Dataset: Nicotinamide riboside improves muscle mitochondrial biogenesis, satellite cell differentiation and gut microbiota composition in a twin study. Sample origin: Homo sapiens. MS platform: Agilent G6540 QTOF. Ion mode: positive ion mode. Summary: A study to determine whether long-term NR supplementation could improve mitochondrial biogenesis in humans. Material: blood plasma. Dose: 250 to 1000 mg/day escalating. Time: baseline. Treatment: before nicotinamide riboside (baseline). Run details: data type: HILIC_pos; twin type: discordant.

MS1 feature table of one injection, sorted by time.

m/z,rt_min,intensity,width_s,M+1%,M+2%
239.148,10.15,8.0e2,5,-,-
237.232,10.15,6.5e2,4,-,-
179.126,10.15,5.4e2,7,-,-
182.138,10.15,5.0e2,5,-,-
218.983,10.15,4.7e2,8,-,-
195.186,10.16,5.8e2,12,-,-
114.091,10.16,5.3e2,6,-,-
123.085,10.18,9.7e2,16,-,-
225.130,10.18,8.6e2,7,-,-
526.431,10.18,6.5e2,7,-,-
392.288,10.19,2.3e3,107,-,-
384.347,10.19,9.3e2,22,-,-
235.002,10.19,4.3e2,9,-,-
350.323,10.20,6.3e2,3,-,-
156.112,10.20,3.8e2,10,-,-
435.322,10.21,9.2e2,17,-,-
312.236,10.21,4.7e2,10,-,-
214.254,10.21,4.0e2,3,-,-
197.128,10.22,5.6e2,9,-,-
325.203,10.22,5.5e2,3,-,-
179.129,10.22,4.8e2,3,-,-
239.083,10.23,5.8e2,9,-,-
272.235,10.23,4.6e2,8,-,-
211.002,10.23,4.0e2,5,-,-
203.065,10.23,3.7e2,9,-,-
123.056,10.26,8.0e2,4,-,-
150.112,10.26,7.6e2,12,-,-
199.130,10.26,6.5e2,16,-,-
178.123,10.26,5.8e2,4,-,-
115.086,10.26,4.0e2,4,-,-
394.165,10.27,9.8e2,94,-,-
422.331,10.27,4.0e2,15,-,-
358.368,10.27,3.9e2,31,-,-
203.061,10.28,4.2e2,4,-,-
924.015,10.28,4.2e2,30,-,-
211.086,10.28,4.0e2,12,-,-
218.984,10.29,3.9e2,8,-,-
251.186,10.31,1.3e3,11,-,-
196.126,10.31,6.9e2,12,-,-
279.157,10.31,4.7e2,4,-,-
340.348,10.32,5.3e2,17,-,-
209.136,10.32,5.3e2,13,-,-
300.202,10.32,4.9e2,6,-,-
614.486,10.32,4.4e2,7,-,-
312.239,10.33,7.2e2,9,-,-
322.286,10.33,4.7e2,11,-,-
229.197,10.33,4.1e2,7,-,-
393.290,10.35,6.1e2,14,-,-
496.422,10.35,4.4e2,21,-,-
197.125,10.36,4.9e2,10,-,-
196.153,10.37,6.1e2,13,-,-
424.364,10.37,4.8e2,21,-,-
169.124,10.37,3.9e2,5,-,-
212.150,10.38,7.8e2,7,-,-
145.076,10.38,6.7e2,24,-,-
152.118,10.39,1.2e3,33,-,-
179.127,10.39,9.3e2,9,-,-
185.126,10.39,6.0e2,3,-,-
422.326,10.39,5.2e2,7,-,-
310.230,10.39,4.6e2,8,-,-
369.384,10.40,4.7e2,16,-,-
178.122,10.40,4.3e2,9,-,-
316.320,10.41,6.0e2,23,-,-
325.202,10.41,5.0e2,15,-,-
113.132,10.41,4.8e2,5,-,-
123.088,10.41,4.6e2,4,-,-
214.254,10.41,4.5e2,4,-,-
124.039,10.42,4.3e2,4,-,-
142.097,10.43,8.7e2,6,-,-
145.985,10.44,5.9e2,9,-,-
193.930,10.44,4.0e2,15,-,-
570.456,10.45,5.9e2,7,-,-
141.065,10.46,4.3e2,15,-,-
208.133,10.47,8.9e2,2,-,-
284.204,10.47,4.2e2,12,-,-
435.321,10.48,1.0e3,23,-,-
273.253,10.48,4.4e2,5,-,-
675.677,10.48,4.4e2,26,-,-
236.152,10.49,5.2e2,3,-,-
212.149,10.50,9.9e2,10,-,-
150.113,10.50,6.1e2,14,-,-
424.361,10.50,4.0e2,8,-,-
226.179,10.51,5.6e2,13,-,-
117.091,10.52,4.2e2,20,-,-
464.373,10.53,4.3e2,5,-,-
296.216,10.53,3.9e2,9,-,-
225.132,10.54,8.0e2,21,-,-
133.083,10.54,4.9e2,9,-,-
310.312,10.54,4.5e2,13,-,-
123.084,10.55,6.3e2,10,-,-
209.138,10.56,8.6e2,16,-,-
199.131,10.56,6.6e2,7,-,-
196.125,10.56,6.1e2,7,-,-
182.137,10.57,5.8e2,13,-,-
316.319,10.57,4.2e2,13,-,-
155.081,10.58,4.0e2,9,-,-
114.091,10.58,3.9e2,9,-,-
428.344,10.58,3.8e2,5,-,-
223.154,10.59,1.3e3,26,-,-
326.254,10.59,3.9e2,5,-,-
